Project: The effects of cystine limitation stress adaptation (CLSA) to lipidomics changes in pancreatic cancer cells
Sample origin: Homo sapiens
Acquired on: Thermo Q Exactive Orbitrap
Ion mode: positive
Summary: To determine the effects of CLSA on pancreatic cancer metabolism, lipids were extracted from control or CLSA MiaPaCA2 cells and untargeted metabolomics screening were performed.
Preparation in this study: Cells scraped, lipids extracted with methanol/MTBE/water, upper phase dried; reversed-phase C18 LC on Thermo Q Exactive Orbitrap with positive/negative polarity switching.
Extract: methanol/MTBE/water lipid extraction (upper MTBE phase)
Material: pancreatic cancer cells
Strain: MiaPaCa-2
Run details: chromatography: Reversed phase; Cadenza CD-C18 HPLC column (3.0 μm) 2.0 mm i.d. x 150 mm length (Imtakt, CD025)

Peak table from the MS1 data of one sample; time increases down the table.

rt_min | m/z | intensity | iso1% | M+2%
9.87 | 466.3291 | 2.1e6 | 25 | -
9.87 | 165.0911 | 4.4e5 | - | -
9.87 | 234.1700 | 3.6e5 | - | -
9.91 | 474.3427 | 3.4e5 | - | -
9.94 | 144.1747 | 4.4e6 | 15 | -
9.94 | 517.3678 | 4.3e5 | - | -
9.99 | 543.3825 | 5.2e5 | 56 | -
9.99 | 465.3254 | 5.1e5 | - | -
9.99 | 537.3464 | 4.6e5 | - | -
9.99 | 518.3694 | 4.0e5 | - | -
9.99 | 223.0965 | 3.7e5 | - | -
10.01 | 178.1591 | 4.3e5 | - | -
10.01 | 168.1384 | 3.5e5 | - | -
10.06 | 332.2794 | 3.8e5 | - | -
10.09 | 144.1747 | 4.9e6 | - | -
10.09 | 289.1839 | 3.7e5 | - | -
10.13 | 562.3589 | 5.8e5 | - | -
10.13 | 480.2806 | 4.5e5 | - | -
10.13 | 286.2013 | 4.5e5 | - | -
10.17 | 578.3535 | 4.0e5 | - | -
10.17 | 206.1388 | 3.2e5 | - | -
10.17 | 574.3587 | 3.2e5 | - | -
10.21 | 402.2851 | 2.9e6 | 29 | -
10.21 | 479.3047 | 4.2e5 | - | -
10.21 | 169.1700 | 3.5e5 | - | -
10.25 | 371.3996 | 4.5e6 | 25 | -
10.25 | 343.3682 | 1.8e6 | 28 | -
10.25 | 357.3840 | 1.5e6 | 29 | -
10.25 | 474.3064 | 1.0e6 | - | -
10.25 | 458.3113 | 7.1e5 | - | -
10.25 | 442.3164 | 4.6e5 | - | -
10.25 | 329.3526 | 4.4e5 | - | -
10.25 | 486.3066 | 3.7e5 | - | -
10.25 | 305.1789 | 3.4e5 | - | -
10.25 | 141.1386 | 3.4e5 | - | -
10.29 | 144.1747 | 4.7e6 | - | -
10.29 | 404.2644 | 4.0e6 | 22 | -
10.29 | 360.2380 | 2.7e6 | - | -
10.29 | 378.2486 | 2.4e6 | - | -
10.29 | 468.3451 | 1.4e6 | 35 | -
10.29 | 173.2094 | 6.1e5 | - | -
10.29 | 428.3007 | 5.0e5 | - | -
10.29 | 564.3742 | 3.3e5 | - | -
10.29 | 453.2527 | 3.3e5 | - | -
10.29 | 385.3466 | 3.3e5 | - | -
10.29 | 190.1075 | 3.2e5 | - | -
10.32 | 332.2431 | 2.0e6 | - | -
10.32 | 358.2587 | 1.7e6 | 23 | -
10.32 | 276.2169 | 8.2e5 | - | -
10.32 | 430.3165 | 8.2e5 | - | -
10.32 | 494.3331 | 7.6e5 | - | -
10.32 | 384.2744 | 5.7e5 | - | -
10.32 | 478.3375 | 5.3e5 | - | -
10.32 | 240.2322 | 4.3e5 | - | -
10.32 | 270.2063 | 4.3e5 | - | -
10.32 | 418.3166 | 3.9e5 | - | -
10.32 | 500.3219 | 3.8e5 | - | -
10.32 | 182.1905 | 3.8e5 | - | -
10.32 | 488.3584 | 3.5e5 | - | -
10.32 | 490.2648 | 3.3e5 | - | -
10.32 | 413.1783 | 3.3e5 | - | -
10.36 | 328.3210 | 8.4e5 | - | -
10.40 | 508.3492 | 1.4e6 | 29 | -
10.40 | 424.2548 | 1.0e6 | - | -
10.40 | 466.3017 | 7.0e5 | - | -
10.40 | 314.1961 | 6.3e5 | - | -
10.40 | 197.1173 | 4.2e5 | - | -
10.44 | 235.1692 | 3.5e5 | - | -
10.44 | 375.2935 | 3.3e5 | - | -
10.48 | 518.2962 | 3.3e5 | - | -
10.51 | 411.4309 | 2.8e6 | 28 | -
10.51 | 397.4154 | 1.6e6 | 37 | -
10.51 | 369.3840 | 9.3e5 | - | -
10.51 | 328.2482 | 8.1e5 | - | -
10.51 | 433.2992 | 7.5e5 | - | -
10.51 | 380.2643 | 7.4e5 | - | -
10.51 | 383.3995 | 6.7e5 | - | -
10.51 | 386.2901 | 6.7e5 | - | -
10.51 | 538.3587 | 6.2e5 | - | -
10.51 | 388.3058 | 5.1e5 | - | -
10.51 | 516.3170 | 4.8e5 | - | -
10.51 | 564.3380 | 4.7e5 | - | -
10.51 | 366.2124 | 4.3e5 | - | -
10.51 | 444.2594 | 3.8e5 | - | -
10.51 | 400.2329 | 3.6e5 | - | -
10.51 | 488.2856 | 3.4e5 | - | -
10.56 | 492.3170 | 2.0e6 | 28 | -
10.56 | 464.3226 | 1.5e6 | - | -
10.56 | 422.2752 | 1.4e6 | - | -
10.56 | 322.2224 | 1.2e6 | - | -
10.56 | 460.2907 | 1.1e6 | - | -
10.56 | 518.3327 | 8.7e5 | - | -
10.56 | 550.3587 | 7.2e5 | - | -
10.56 | 421.2633 | 7.1e5 | - | -
10.56 | 346.1860 | 6.2e5 | - | -
10.56 | 422.2385 | 6.1e5 | - | -
10.56 | 320.2431 | 5.5e5 | - | -
10.56 | 576.3744 | 5.2e5 | - | -
10.56 | 594.3846 | 4.9e5 | - | -
10.56 | 338.1808 | 4.7e5 | - | -
10.56 | 318.2639 | 4.1e5 | - | -
10.56 | 568.3328 | 3.5e5 | - | -
10.56 | 624.3586 | 3.5e5 | - | -
10.60 | 376.2330 | 3.3e6 | - | -
10.60 | 434.2750 | 2.6e6 | - | -
10.60 | 408.2229 | 2.2e6 | - | -
10.60 | 332.2067 | 1.8e6 | - | -
10.60 | 452.2492 | 1.8e6 | - | -
10.60 | 406.2434 | 1.4e6 | 20 | -
10.60 | 450.2699 | 1.4e6 | - | -
10.60 | 413.1784 | 1.2e6 | - | -
10.60 | 508.3123 | 1.2e6 | - | -
10.60 | 464.2859 | 1.1e6 | - | -
10.60 | 364.1965 | 1.1e6 | - | -
10.60 | 476.2857 | 1.1e6 | - | -
10.60 | 394.2438 | 1.0e6 | - | -
10.60 | 522.3277 | 8.6e5 | - | -
10.60 | 397.1835 | 8.2e5 | - | -
10.60 | 341.1571 | 8.2e5 | - | -
10.60 | 410.2387 | 8.1e5 | - | -
10.60 | 366.2487 | 7.5e5 | - | -
10.60 | 482.2600 | 7.4e5 | - | -
10.60 | 297.1309 | 7.3e5 | - | -
10.60 | 404.2280 | 6.5e5 | - | -
10.60 | 526.2859 | 6.1e5 | - | -
10.60 | 471.2203 | 5.7e5 | - | -
10.60 | 415.1942 | 5.7e5 | - | -
10.60 | 487.2152 | 5.6e5 | - | -
10.60 | 383.1678 | 5.6e5 | - | -
10.60 | 202.1802 | 5.4e5 | - | -
10.60 | 294.1548 | 4.9e5 | - | -
10.60 | 438.2336 | 4.6e5 | - | -
10.60 | 338.2173 | 4.5e5 | - | -
10.60 | 449.2497 | 4.5e5 | - | -
10.60 | 159.1937 | 4.5e5 | - | -
10.60 | 522.2911 | 4.3e5 | - | -
10.60 | 455.2253 | 4.3e5 | - | -
10.60 | 582.3487 | 4.3e5 | - | -
10.60 | 329.1574 | 4.2e5 | - | -
10.60 | 351.2571 | 4.2e5 | - | -
10.60 | 406.2072 | 4.0e5 | - | -
10.60 | 530.3327 | 3.9e5 | - | -
10.60 | 424.2906 | 3.8e5 | - | -
10.60 | 459.2203 | 3.6e5 | - | -
10.60 | 399.1994 | 3.6e5 | - | -
10.60 | 199.2170 | 3.6e5 | - | -
10.60 | 622.3799 | 3.5e5 | - | -
10.60 | 323.1466 | 3.4e5 | - | -
10.60 | 594.3482 | 3.3e5 | - | -
10.60 | 154.1590 | 3.3e5 | - | -
10.65 | 339.2870 | 3.7e6 | - | -
10.65 | 392.2280 | 2.4e6 | - | -
10.65 | 468.4413 | 2.2e6 | 39 | -
10.65 | 336.2015 | 2.2e6 | 16 | -
10.65 | 348.2017 | 1.8e6 | - | -
10.65 | 380.2280 | 1.7e6 | 22 | -
10.65 | 339.1414 | 1.1e6 | - | -
10.65 | 292.1754 | 1.1e6 | - | -
10.65 | 269.0995 | 1.0e6 | - | -
10.65 | 466.2649 | 1.0e6 | - | -
10.65 | 352.1965 | 1.0e6 | - | -
10.65 | 390.2123 | 9.4e5 | - | -
10.65 | 357.1521 | 9.3e5 | - | -
10.65 | 295.1154 | 8.9e5 | - | -
10.65 | 350.1809 | 8.7e5 | - | -
10.65 | 434.2387 | 8.1e5 | - | -
10.65 | 283.1152 | 7.9e5 | - | -
10.65 | 441.2098 | 6.9e5 | - | -
10.65 | 478.2652 | 6.8e5 | - | -
10.65 | 385.1835 | 6.8e5 | - | -
10.65 | 396.2230 | 6.6e5 | - | -
10.65 | 510.2911 | 6.6e5 | - | -
10.65 | 518.4055 | 6.6e5 | - | -
10.65 | 375.2122 | 6.5e5 | - | -
10.65 | 311.1101 | 6.4e5 | - | -
10.65 | 427.1943 | 6.3e5 | - | -
10.65 | 313.1258 | 5.9e5 | - | -
10.65 | 508.2753 | 5.9e5 | - | -
10.65 | 353.1571 | 5.8e5 | - | -
10.65 | 464.2494 | 5.6e5 | - | -
10.65 | 524.3070 | 5.6e5 | - | -
10.65 | 429.1519 | 5.4e5 | - | -
10.65 | 327.1416 | 5.3e5 | - | -
10.65 | 401.1786 | 5.1e5 | - | -
10.65 | 457.2047 | 4.9e5 | - | -
10.65 | 420.2228 | 4.7e5 | - | -
10.65 | 377.2276 | 4.6e5 | - | -
10.65 | 288.1442 | 4.6e5 | - | -
10.65 | 538.3226 | 4.3e5 | - | -
10.65 | 319.1862 | 4.1e5 | - | -
10.65 | 378.2850 | 4.1e5 | - | -
10.65 | 227.2482 | 4.0e5 | - | -
10.65 | 291.1632 | 4.0e5 | - | -
10.65 | 185.1731 | 3.9e5 | - | -
10.65 | 566.3174 | 3.9e5 | - | -
10.65 | 321.2102 | 3.8e5 | - | -
10.65 | 650.4105 | 3.8e5 | - | -
10.65 | 163.1330 | 3.7e5 | - | -
10.65 | 496.3118 | 3.5e5 | - | -
10.65 | 584.3274 | 3.4e5 | - | -
10.65 | 250.1285 | 3.4e5 | - | -
10.65 | 426.2333 | 3.4e5 | - | -
10.65 | 237.1697 | 3.3e5 | - | -
10.71 | 462.2703 | 7.4e5 | - | -
10.71 | 454.2651 | 6.8e5 | - | -
10.71 | 608.3639 | 4.3e5 | - | -
10.71 | 422.3115 | 4.3e5 | - | -
10.71 | 294.1915 | 4.2e5 | - | -
10.71 | 262.1286 | 3.9e5 | - | -
10.71 | 414.2485 | 3.5e5 | - | -
10.76 | 462.3062 | 4.6e6 | - | -
10.76 | 476.3221 | 2.2e6 | 25 | -
10.76 | 536.3433 | 1.8e6 | - | -
10.76 | 401.3415 | 1.6e6 | - | -
10.76 | 478.3013 | 1.6e6 | - | -
10.76 | 520.3484 | 1.4e6 | - | -
10.76 | 436.2909 | 1.3e6 | 31 | -
10.76 | 402.2487 | 1.3e6 | - | -
10.76 | 407.2835 | 1.1e6 | - | -
10.76 | 432.2594 | 1.1e6 | - | -
10.76 | 506.3329 | 1.0e6 | - | -
10.76 | 480.3173 | 9.4e5 | - | -
10.76 | 167.1543 | 9.0e5 | - | -
10.76 | 506.2963 | 6.6e5 | - | -
10.76 | 522.3640 | 5.6e5 | - | -
10.76 | 550.3224 | 5.3e5 | - | -
10.76 | 536.3077 | 4.5e5 | - | -
10.76 | 258.1336 | 4.0e5 | - | -
10.76 | 580.3329 | 4.0e5 | - | -
10.76 | 606.3847 | 3.8e5 | - | -
10.76 | 604.3685 | 3.7e5 | - | -
10.76 | 305.2152 | 3.6e5 | - | -
10.76 | 548.3072 | 3.6e5 | - | -
10.76 | 317.2153 | 3.6e5 | - | -
10.76 | 352.2329 | 3.4e5 | - | -
10.76 | 465.2891 | 3.2e5 | - | -
10.81 | 448.2906 | 3.1e6 | - | -
10.81 | 392.2643 | 2.5e6 | - | -
10.81 | 447.3149 | 9.8e5 | - | -
10.81 | 488.3222 | 7.9e5 | - | -
10.81 | 534.3638 | 7.6e5 | - | -
10.81 | 566.3537 | 6.8e5 | - | -
10.81 | 520.3120 | 5.2e5 | - | -
10.81 | 610.3794 | 4.6e5 | - | -
10.81 | 333.2466 | 4.5e5 | - | -
10.81 | 546.3637 | 4.1e5 | - | -
10.81 | 510.3275 | 4.0e5 | - | -
10.85 | 144.1747 | 5.1e6 | - | -
10.85 | 280.1755 | 6.7e5 | - | -
10.85 | 194.1540 | 6.4e5 | - | -
10.85 | 394.2801 | 4.1e5 | - | -
10.85 | 580.3690 | 3.8e5 | - | -
10.85 | 199.1887 | 3.5e5 | - | -
10.85 | 546.3276 | 3.5e5 | - | -
10.85 | 423.2783 | 3.3e5 | - | -
10.90 | 521.3518 | 4.5e5 | - | -
10.90 | 156.1748 | 4.1e5 | - | -
10.93 | 182.9852 | 2.1e6 | - | -
10.93 | 487.3818 | 1.1e6 | - | -
10.93 | 316.2847 | 3.5e5 | - | -
10.97 | 284.2949 | 8.0e5 | - | -
10.97 | 184.9856 | 7.3e5 | - | -
10.97 | 166.1227 | 5.8e5 | - | -
10.97 | 388.3421 | 3.7e5 | - | -
10.97 | 248.1857 | 3.3e5 | - | -
11.02 | 411.4310 | 1.5e6 | - | -
11.02 | 397.4150 | 7.2e5 | - | -
11.05 | 310.3102 | 4.3e6 | 15 | -
11.05 | 246.1336 | 1.2e6 | - | -
11.09 | 882.6812 | 4.5e6 | 55 | -
11.09 | 854.6501 | 1.8e6 | - | -
11.11 | 391.2576 | 2.9e6 | - | -
11.11 | 167.0335 | 2.3e6 | - | -
11.11 | 506.3843 | 6.9e5 | - | -
11.15 | 279.1588 | 3.7e6 | 21 | -
11.15 | 819.5169 | 3.3e6 | 55 | -
11.15 | 429.2402 | 3.3e6 | - | -
11.15 | 840.6342 | 2.7e6 | 50 | -
11.15 | 868.6644 | 1.4e6 | - | -
11.15 | 391.0387 | 7.3e5 | - | -
11.15 | 391.5336 | 7.2e5 | - | -
11.15 | 191.0703 | 6.1e5 | - | -
11.17 | 209.0808 | 2.6e6 | - | -
11.17 | 435.3216 | 1.5e6 | - | -
11.17 | 855.6527 | 1.5e6 | - | -
11.19 | 508.3998 | 1.2e6 | - | -
11.19 | 391.2517 | 8.9e5 | - | -
11.22 | 430.2434 | 1.1e6 | - | -
11.26 | 211.1329 | 4.7e5 | - | -
11.30 | 316.2482 | 1.1e6 | - | -
11.30 | 298.3105 | 6.0e5 | - | -
11.34 | 406.2074 | 3.6e5 | - | -
11.39 | 540.4261 | 5.4e6 | 36 | -
11.39 | 416.3735 | 2.5e6 | - | -
11.39 | 304.2482 | 6.6e5 | - | -
11.39 | 588.5017 | 5.6e5 | - | -
11.39 | 520.3122 | 4.9e5 | - | -
11.39 | 442.2799 | 3.9e5 | - | -
11.44 | 413.4466 | 1.9e6 | - | -
11.44 | 399.4309 | 1.4e6 | - | -
11.44 | 153.0910 | 7.1e5 | - | -
11.44 | 388.3058 | 4.7e5 | - | -
11.44 | 286.1650 | 4.1e5 | - | -
11.44 | 568.3322 | 3.7e5 | - | -
11.49 | 312.3260 | 4.5e6 | 27 | -
11.49 | 385.4155 | 6.9e5 | - | -
11.49 | 264.1804 | 4.3e5 | - | -
11.49 | 400.3785 | 4.3e5 | - | -
11.53 | 295.2631 | 1.0e6 | - | -
11.53 | 358.3314 | 8.4e5 | - | -
11.53 | 442.4255 | 6.0e5 | - | -
11.53 | 271.1538 | 4.6e5 | - | -
11.53 | 434.3628 | 4.3e5 | - | -
11.53 | 365.2366 | 4.2e5 | - | -
11.53 | 336.3259 | 3.9e5 | - | -
11.53 | 333.2464 | 3.8e5 | - | -
11.53 | 331.2309 | 3.8e5 | - | -
11.57 | 358.2587 | 1.4e6 | - | -
11.57 | 338.2170 | 4.5e5 | - | -
11.57 | 538.1448 | 3.7e5 | - | -
11.61 | 486.1612 | 9.8e5 | - | -
11.61 | 449.2941 | 5.5e5 | - | -
11.61 | 316.2845 | 3.8e5 | - | -
11.61 | 226.9515 | 3.4e5 | - | -
11.61 | 142.1591 | 3.3e5 | - | -
11.61 | 358.2951 | 3.3e5 | - | -
11.65 | 430.2800 | 8.1e5 | - | -
11.65 | 548.3434 | 6.0e5 | - | -
11.65 | 272.2220 | 5.7e5 | - | -
11.65 | 421.2989 | 4.7e5 | - | -
11.65 | 167.1067 | 4.4e5 | - | -
11.65 | 392.3005 | 4.4e5 | - | -
11.65 | 307.1944 | 4.3e5 | - | -
11.65 | 248.1856 | 3.9e5 | - | -
11.65 | 373.2779 | 3.4e5 | - | -
11.69 | 367.3359 | 1.3e6 | - | -
11.69 | 436.2909 | 1.1e6 | - | -
11.69 | 430.3163 | 7.3e5 | - | -
11.69 | 328.2118 | 6.2e5 | - | -
11.69 | 464.3868 | 5.8e5 | - | -
11.69 | 494.3328 | 5.1e5 | - | -
11.69 | 199.1806 | 4.7e5 | - | -
11.69 | 230.1387 | 4.3e5 | - | -
11.69 | 400.3056 | 3.6e5 | - | -
11.73 | 338.3416 | 1.9e6 | 22 | -
11.73 | 308.2067 | 9.7e5 | - | -
11.73 | 438.2332 | 4.0e5 | - | -
11.73 | 488.3582 | 3.8e5 | - | -
11.73 | 229.1435 | 3.5e5 | - | -
11.77 | 338.2840 | 3.7e6 | 28 | -
11.77 | 350.2536 | 2.0e6 | - | -
11.77 | 439.4621 | 1.0e6 | - | -
11.77 | 552.4023 | 5.9e5 | - | -
11.77 | 274.2375 | 3.7e5 | - | -
11.77 | 522.2912 | 3.4e5 | - | -
11.77 | 441.2094 | 3.4e5 | - | -
11.77 | 548.3067 | 3.3e5 | - | -
11.77 | 510.3273 | 3.3e5 | - | -
11.81 | 449.2843 | 6.0e5 | - | -
11.81 | 405.3007 | 5.8e5 | - | -
11.81 | 356.2794 | 5.5e5 | - | -
11.81 | 353.1570 | 3.9e5 | - | -
11.81 | 341.1571 | 3.7e5 | - | -
11.86 | 397.2715 | 4.3e6 | - | -
11.86 | 278.1598 | 2.5e6 | - | -
11.86 | 336.2015 | 2.5e6 | 12 | -
11.86 | 392.2279 | 2.5e6 | 19 | -
11.86 | 341.3049 | 2.2e6 | - | -
11.86 | 320.2067 | 2.1e6 | - | -
11.86 | 408.2228 | 1.9e6 | - | -
11.86 | 452.2491 | 1.7e6 | 30 | -
11.86 | 450.2700 | 1.2e6 | - | -
11.86 | 335.1894 | 1.1e6 | - | -
11.86 | 494.2962 | 1.1e6 | - | -
11.86 | 413.1783 | 9.6e5 | - | -
11.86 | 448.2545 | 8.5e5 | - | -
11.86 | 276.1806 | 8.2e5 | - | -
11.86 | 324.2015 | 7.5e5 | - | -
11.86 | 396.2227 | 7.3e5 | - | -
11.86 | 410.2385 | 7.2e5 | - | -
11.86 | 510.2910 | 7.2e5 | - | -
11.86 | 244.2271 | 6.6e5 | - | -
11.86 | 332.1703 | 6.3e5 | - | -
11.86 | 369.1520 | 6.3e5 | - | -
11.86 | 402.3578 | 6.3e5 | - | -
11.86 | 302.1599 | 6.2e5 | - | -
11.86 | 339.1414 | 5.7e5 | - | -
11.86 | 280.1754 | 5.7e5 | - | -
11.86 | 459.2200 | 5.0e5 | - | -
11.86 | 239.1278 | 4.9e5 | - | -
11.86 | 420.2225 | 4.6e5 | - | -
11.86 | 318.1547 | 4.5e5 | - | -
11.86 | 424.2906 | 4.4e5 | - | -
11.86 | 292.1391 | 4.2e5 | - | -
11.86 | 531.2415 | 4.1e5 | - | -
11.86 | 470.2598 | 3.8e5 | - | -
11.86 | 366.2123 | 3.7e5 | - | -
11.92 | 320.2584 | 2.9e6 | - | -
11.92 | 460.4362 | 1.9e6 | 33 | -
11.92 | 295.1153 | 6.8e5 | - | -
